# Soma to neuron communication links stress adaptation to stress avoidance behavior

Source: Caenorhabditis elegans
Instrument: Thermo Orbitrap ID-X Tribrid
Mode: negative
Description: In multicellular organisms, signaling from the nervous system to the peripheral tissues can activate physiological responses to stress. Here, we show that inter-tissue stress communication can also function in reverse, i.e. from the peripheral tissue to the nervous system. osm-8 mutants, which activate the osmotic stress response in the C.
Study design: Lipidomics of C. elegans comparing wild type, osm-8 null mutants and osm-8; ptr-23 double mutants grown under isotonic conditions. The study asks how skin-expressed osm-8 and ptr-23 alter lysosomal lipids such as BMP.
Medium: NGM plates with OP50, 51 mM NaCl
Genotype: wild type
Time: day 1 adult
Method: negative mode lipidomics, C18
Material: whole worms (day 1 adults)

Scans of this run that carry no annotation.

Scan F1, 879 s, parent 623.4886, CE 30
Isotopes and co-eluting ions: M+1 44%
79.5995:979 80.2668:871 89.6761:999 130.9263:885 198.3366:889 208.0586:997 623.4953:876

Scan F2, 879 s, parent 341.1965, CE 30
57.0347:742 59.0141:808 69.0915:549 87.0087:999 112.0916:583 112.9848:563 113.0608:759 122.9246:671 264.8922:565

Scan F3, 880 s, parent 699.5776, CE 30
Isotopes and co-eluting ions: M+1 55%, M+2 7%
153.8904:901 168.1306:848 275.1308:872 332.2906:818 393.4259:999 467.0719:869 535.1580:832 555.6522:908 654.5390:930 673.3793:829

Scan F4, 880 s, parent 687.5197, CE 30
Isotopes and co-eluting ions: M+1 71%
73.9210:357 182.9243:367 196.2388:349 230.7523:434 239.2029:698 267.2336:999 324.0488:359

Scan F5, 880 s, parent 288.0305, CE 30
59.0138:999 60.0172:14 66.0714:16 166.0354:17 185.9629:37 203.9732:102 227.9733:132 228.9816:59

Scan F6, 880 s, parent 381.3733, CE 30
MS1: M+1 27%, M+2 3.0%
76.9847:17 95.0009:17 119.1790:17 119.7006:17 381.3769:999

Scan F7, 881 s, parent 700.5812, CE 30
130.6844:999 145.8546:920 150.8548:914 156.7792:808 171.2617:843

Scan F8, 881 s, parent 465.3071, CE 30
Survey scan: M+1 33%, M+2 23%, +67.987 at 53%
59.0138:999 73.0079:202 79.0379:231 111.0252:194 184.9586:217 405.2828:230

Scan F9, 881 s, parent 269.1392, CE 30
268.2339:101 269.1772:215 269.2128:678 269.2492:999

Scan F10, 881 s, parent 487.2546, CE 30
59.0139:999 104.9785:305 194.2635:277 313.6533:289 338.5858:390

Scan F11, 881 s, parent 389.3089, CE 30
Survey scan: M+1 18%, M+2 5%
59.0138:999 87.0090:48 99.9376:34 126.0361:36

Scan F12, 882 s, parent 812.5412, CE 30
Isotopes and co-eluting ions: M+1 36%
151.1216:52 269.2484:383 281.2491:999 530.3353:54 621.6469:55 730.5402:237

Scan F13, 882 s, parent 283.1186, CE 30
239.2007:999

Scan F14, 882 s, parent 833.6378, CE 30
168.0429:347 255.2328:532 256.2363:267 267.2322:279 268.2366:207 283.2642:510 284.2678:330 295.2640:634 296.2682:450 759.5882:999

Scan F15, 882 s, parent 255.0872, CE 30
87.0086:999

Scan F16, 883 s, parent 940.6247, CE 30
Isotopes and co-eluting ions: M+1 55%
104.9611:30 141.0168:999 281.2477:55 295.2652:39 431.5127:28 784.5925:25

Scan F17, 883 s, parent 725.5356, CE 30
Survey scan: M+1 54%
104.8711:206 277.2177:999 539.1119:246 634.0779:230

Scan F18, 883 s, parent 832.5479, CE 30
168.0434:79 255.2330:424 267.2332:714 281.2491:49 283.2643:999 284.2698:49 295.2643:616 303.2331:203 758.5696:519 759.5810:52

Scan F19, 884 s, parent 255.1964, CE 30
255.1226:8 255.1630:10 255.1972:119 255.2325:999 255.2599:16

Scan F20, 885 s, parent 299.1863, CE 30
59.0139:724 87.0089:448 100.0350:303 174.1609:239 193.2181:240 255.3053:259 281.1738:320 299.1889:999

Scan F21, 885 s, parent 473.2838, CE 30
55.0118:71 59.0139:398 256.0668:71 473.2815:999

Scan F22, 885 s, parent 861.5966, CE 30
281.2485:861 282.2522:999 283.2548:473 284.2567:108 295.2645:406 296.2677:480 297.2704:274 298.2738:69 786.5925:160 787.5955:450

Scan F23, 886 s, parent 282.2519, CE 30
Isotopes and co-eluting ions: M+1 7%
52.8155:78 57.5491:67 69.0851:72 119.5022:91 131.6581:71 140.6651:77 161.9474:76 282.2519:999

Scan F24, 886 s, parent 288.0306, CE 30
59.0138:999 99.0823:18 185.9628:55 203.9520:27 203.9726:136 227.9730:178 228.9811:53

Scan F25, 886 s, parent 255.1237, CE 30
255.1225:14 255.1619:12 255.1974:107 255.2326:999 255.2596:17

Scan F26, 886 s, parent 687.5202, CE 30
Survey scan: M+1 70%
93.3632:306 239.2032:999 288.5674:291 305.1923:348 409.6027:294 613.9362:332

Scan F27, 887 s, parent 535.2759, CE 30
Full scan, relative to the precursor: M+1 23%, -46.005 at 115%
59.0140:999 61.0529:630 220.0556:685 255.2220:705 456.2011:706

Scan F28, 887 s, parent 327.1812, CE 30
59.0138:999

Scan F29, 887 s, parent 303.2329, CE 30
59.0139:999 136.9529:290 179.1066:258 303.2299:534

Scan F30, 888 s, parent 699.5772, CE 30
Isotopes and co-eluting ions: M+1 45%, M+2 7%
82.1492:878 84.7935:999 94.3085:967 158.3152:979 639.4785:931 695.1471:975

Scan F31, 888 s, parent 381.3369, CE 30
73.9577:999 84.7226:857 139.5475:783 212.7433:882

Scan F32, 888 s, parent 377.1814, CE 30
59.0139:999 113.0609:643 143.1662:513 181.8899:502 300.9502:496 311.8897:627

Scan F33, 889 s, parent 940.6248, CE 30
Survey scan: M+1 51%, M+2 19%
141.0168:999 281.2487:69 295.2663:31 366.4265:21 616.4874:18 621.2228:19 784.5833:33

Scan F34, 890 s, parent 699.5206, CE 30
96.2542:797 102.5733:883 160.3336:810 213.7883:999 368.2432:823 396.0167:918

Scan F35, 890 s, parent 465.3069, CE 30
50.7602:161 51.4590:153 59.0137:999 61.8439:169 62.6087:174 133.3925:169 166.9412:168 171.3375:166 389.0616:185

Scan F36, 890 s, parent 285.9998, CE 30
59.0139:999 79.9884:217

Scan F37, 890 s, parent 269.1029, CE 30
269.1765:269 269.2127:822 269.2496:999

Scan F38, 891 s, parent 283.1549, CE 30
201.0248:725 283.1574:999

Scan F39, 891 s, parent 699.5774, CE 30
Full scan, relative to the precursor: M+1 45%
159.3825:413 241.2160:999 331.4760:467

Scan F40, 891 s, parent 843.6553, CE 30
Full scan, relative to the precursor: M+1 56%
92.8591:86 193.1377:87 257.2296:106 281.2484:999 295.2646:446 301.2187:508 478.3358:110 670.9195:94 762.5301:117 784.5936:209

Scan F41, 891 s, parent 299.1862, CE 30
59.0140:942 87.0090:784 124.8650:249 161.8699:285 217.0040:447 240.9734:320 299.1894:999

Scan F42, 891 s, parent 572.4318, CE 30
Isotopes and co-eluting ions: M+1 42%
127.0785:21 233.1549:38 451.9594:23 572.4326:999

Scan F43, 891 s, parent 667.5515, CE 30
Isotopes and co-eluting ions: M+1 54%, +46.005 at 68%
105.1271:270 205.8116:244 259.3072:291 625.5404:970 667.5461:999

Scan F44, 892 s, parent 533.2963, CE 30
59.0141:999 61.9886:949 87.0095:847 130.8760:666 344.0610:754 360.7290:776 454.3502:689

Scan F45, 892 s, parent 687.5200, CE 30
130.0609:26 239.2018:999 240.2054:69 466.3290:73

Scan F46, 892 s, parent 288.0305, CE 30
59.0138:999 80.0397:15 185.9634:47 203.9729:113 227.9733:172 228.9800:42

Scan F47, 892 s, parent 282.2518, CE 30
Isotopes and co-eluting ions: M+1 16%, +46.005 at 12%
124.8905:79 269.7458:73 282.2519:999

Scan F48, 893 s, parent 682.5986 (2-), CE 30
153.7148:37 354.3364:69 380.3561:71 574.5584:137 622.5778:999 623.5825:138 1216.9891:40

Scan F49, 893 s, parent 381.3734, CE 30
54.9033:820 192.2432:999 328.9207:859

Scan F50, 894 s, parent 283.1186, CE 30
83.0500:999

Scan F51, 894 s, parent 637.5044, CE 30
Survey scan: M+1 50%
190.2411:885 412.6696:999 575.0102:960

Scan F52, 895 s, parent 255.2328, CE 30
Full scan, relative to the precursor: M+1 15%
87.0089:7 255.2326:999

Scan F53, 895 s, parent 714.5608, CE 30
253.2167:15 265.2173:255 266.2204:20 279.2330:999 280.2369:68 434.3038:43 452.3138:93 466.3287:22

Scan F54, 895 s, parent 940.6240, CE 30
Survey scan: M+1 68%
120.8322:111 141.0170:999 281.2489:137 339.0750:109

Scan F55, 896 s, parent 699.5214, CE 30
77.0606:49 128.8722:54 153.8084:47 241.2175:285 255.2347:107 267.2307:59 281.2487:999 436.2816:88

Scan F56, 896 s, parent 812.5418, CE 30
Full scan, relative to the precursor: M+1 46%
140.0123:36 269.2483:279 281.2487:999 282.2514:54 295.2664:25 307.2639:678 403.2608:94 466.2892:30 522.3312:35 730.5410:186

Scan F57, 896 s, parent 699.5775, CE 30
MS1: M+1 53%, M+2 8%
217.1617:34 241.2168:263 255.2338:70 267.2338:48 281.2095:56 281.2486:999 306.7707:37 318.2237:36 397.4885:31 436.2840:92

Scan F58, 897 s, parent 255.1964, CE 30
119.1503:52 255.1975:999

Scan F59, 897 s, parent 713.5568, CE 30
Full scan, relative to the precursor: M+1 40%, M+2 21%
265.2173:999 265.2524:58 266.2205:628 279.2329:769 280.2364:569 449.3249:48 452.3125:39 453.3192:63 466.3287:57 467.3347:72

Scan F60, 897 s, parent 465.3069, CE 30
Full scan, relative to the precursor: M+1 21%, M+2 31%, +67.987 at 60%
59.0138:999 368.1739:245 405.2878:344

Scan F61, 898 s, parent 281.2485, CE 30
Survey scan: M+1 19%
55.8672:14 281.2484:999

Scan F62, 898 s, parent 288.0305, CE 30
59.0138:999 185.9633:46 203.9733:128 227.9733:173 228.9802:48

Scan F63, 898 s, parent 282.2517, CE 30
52.3740:66 58.5526:55 63.5714:60 66.4435:54 111.1704:65 111.5733:58 112.2427:60 122.1717:66 176.0196:63 282.2523:999

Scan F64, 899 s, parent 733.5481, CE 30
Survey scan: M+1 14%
97.0668:104 269.2485:206 270.2520:312 271.2550:313 281.2477:522 282.2513:999 283.2551:523 284.2598:145 315.3732:94 733.5433:273

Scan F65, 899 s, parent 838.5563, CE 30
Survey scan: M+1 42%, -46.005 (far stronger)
268.9233:120 269.2503:214 281.2484:999 284.3166:108 295.2655:890 307.2664:426 547.3509:119 554.2808:111 596.2888:107 756.5540:253

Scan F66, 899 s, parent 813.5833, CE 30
140.0126:86 269.2497:364 270.2526:187 281.2482:999 282.2520:697 307.2654:261 308.2686:239 403.2610:133 731.5403:293 813.5858:394

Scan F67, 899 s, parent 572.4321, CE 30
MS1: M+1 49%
61.9883:226 122.0402:164 122.8550:159 572.4387:999

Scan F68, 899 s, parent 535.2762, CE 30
59.0140:325 85.9971:177 100.9335:170 127.8841:162 254.2511:193 297.2904:999

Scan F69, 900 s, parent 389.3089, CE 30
53.9118:38 59.0138:999 87.0086:70 144.0898:34

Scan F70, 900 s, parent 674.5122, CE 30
74.9075:238 227.2027:999 228.2065:806 241.2185:465 253.8423:255 282.2860:277

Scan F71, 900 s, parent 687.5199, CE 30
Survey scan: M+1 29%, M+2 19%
94.9337:804 114.3462:868 146.5320:999 372.8045:921 405.2814:887

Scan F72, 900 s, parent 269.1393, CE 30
59.9162:999

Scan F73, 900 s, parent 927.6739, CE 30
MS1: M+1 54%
103.4094:255 141.0173:999 155.7735:182 162.2979:243 197.7778:219 212.1473:206

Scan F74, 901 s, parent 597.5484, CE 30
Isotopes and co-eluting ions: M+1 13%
164.2807:962 196.6652:999

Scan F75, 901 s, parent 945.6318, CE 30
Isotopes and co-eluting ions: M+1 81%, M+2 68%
98.9530:201 100.9337:999 158.9755:625 249.8886:226 329.6540:197 404.0909:185 669.6450:207 903.1849:193 907.6574:205

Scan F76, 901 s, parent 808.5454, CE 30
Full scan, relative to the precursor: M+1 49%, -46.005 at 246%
281.2090:40 281.2486:999 282.2539:61 444.2871:33 462.3073:54 632.2202:24 726.5409:222

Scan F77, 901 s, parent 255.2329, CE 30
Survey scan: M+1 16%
87.0087:8 255.2325:999

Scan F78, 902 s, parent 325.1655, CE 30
64.9892:999

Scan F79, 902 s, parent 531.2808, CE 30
59.0138:999 60.3128:658 97.0660:720 99.3060:647 456.0385:619

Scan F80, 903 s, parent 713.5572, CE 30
161.0537:33 251.2030:126 253.2189:122 265.2171:999 265.2521:46 267.2345:97 279.2333:268 429.5013:33 452.3135:38 466.3317:90

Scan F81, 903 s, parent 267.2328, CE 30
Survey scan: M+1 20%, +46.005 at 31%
178.9792:67 267.2328:999

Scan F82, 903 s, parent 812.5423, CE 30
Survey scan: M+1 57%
267.2339:168 269.2487:297 281.2487:999 283.2651:108 295.2655:131 296.2657:50 307.2640:122 308.2697:62 403.2640:112 730.5446:212

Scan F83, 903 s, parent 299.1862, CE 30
59.0139:796 84.9327:393 87.0089:607 113.0611:355 120.1319:355 217.0020:418 219.1016:370 299.1889:999

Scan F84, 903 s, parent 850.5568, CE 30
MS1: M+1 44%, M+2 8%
168.0436:117 283.2639:340 305.2482:999 306.2537:69 397.1984:41 480.3068:58 768.5564:200 769.5523:46 775.6313:80 776.6348:261

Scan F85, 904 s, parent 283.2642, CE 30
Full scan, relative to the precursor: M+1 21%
239.1659:7 283.2642:999

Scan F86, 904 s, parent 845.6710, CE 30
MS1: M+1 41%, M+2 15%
94.9632:121 141.9360:129 168.0446:193 255.0841:123 269.2494:539 281.2482:179 283.3377:121 295.2633:999 772.5866:287

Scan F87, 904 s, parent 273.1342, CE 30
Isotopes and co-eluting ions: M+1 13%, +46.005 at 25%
57.0346:309 59.0139:829 87.0091:524 87.9866:185 213.0771:982 273.1362:999

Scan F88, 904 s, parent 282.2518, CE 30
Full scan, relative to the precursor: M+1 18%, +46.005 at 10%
80.7879:72 282.2511:999

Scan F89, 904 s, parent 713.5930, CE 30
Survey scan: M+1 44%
131.0455:198 220.9752:191 251.2029:279 265.2178:999 267.2336:470 279.2346:598

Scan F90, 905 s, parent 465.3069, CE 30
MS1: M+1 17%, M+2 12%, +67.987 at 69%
55.0753:190 59.0137:999 405.2914:302

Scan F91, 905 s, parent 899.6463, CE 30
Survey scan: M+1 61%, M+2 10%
94.9477:41 141.0168:999 234.9519:43 743.6106:266 744.6081:74 827.1370:46

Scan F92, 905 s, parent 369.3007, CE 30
50.9445:214 59.0137:408 87.0083:252 99.0089:229 164.9548:222 351.2924:281 369.2983:999

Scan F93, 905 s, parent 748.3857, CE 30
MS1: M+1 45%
84.9507:892 90.8809:829 117.1421:838 129.8653:751 133.0208:999 245.0779:741 306.2481:769 494.3376:757 496.5167:821 517.0609:748

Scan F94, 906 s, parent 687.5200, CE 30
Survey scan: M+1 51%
75.8240:969 131.4981:928 342.4286:884 375.9532:951 580.8474:999

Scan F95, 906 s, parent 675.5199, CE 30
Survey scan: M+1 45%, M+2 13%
131.0891:883 205.7670:901 508.5402:999 509.1741:882

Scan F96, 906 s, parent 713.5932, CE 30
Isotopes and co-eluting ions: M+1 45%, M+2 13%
106.0763:116 159.1781:122 251.2014:265 251.3140:163 253.2179:210 265.2161:999 267.2349:374 279.2335:769 582.3091:156 620.2890:144

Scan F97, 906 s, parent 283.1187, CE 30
83.0500:999

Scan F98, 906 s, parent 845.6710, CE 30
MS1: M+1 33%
168.0432:280 269.2486:588 270.2522:133 281.2459:79 295.2639:886 296.2679:514 462.8706:74 766.4525:76 773.6091:999 774.6231:96

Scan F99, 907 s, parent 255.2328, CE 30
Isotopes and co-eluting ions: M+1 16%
87.0086:7 255.2325:999

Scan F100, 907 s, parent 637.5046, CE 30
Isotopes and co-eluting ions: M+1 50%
87.0100:871 95.9632:892 178.0287:959 208.2487:999 222.2440:922 264.9058:875 601.1415:932
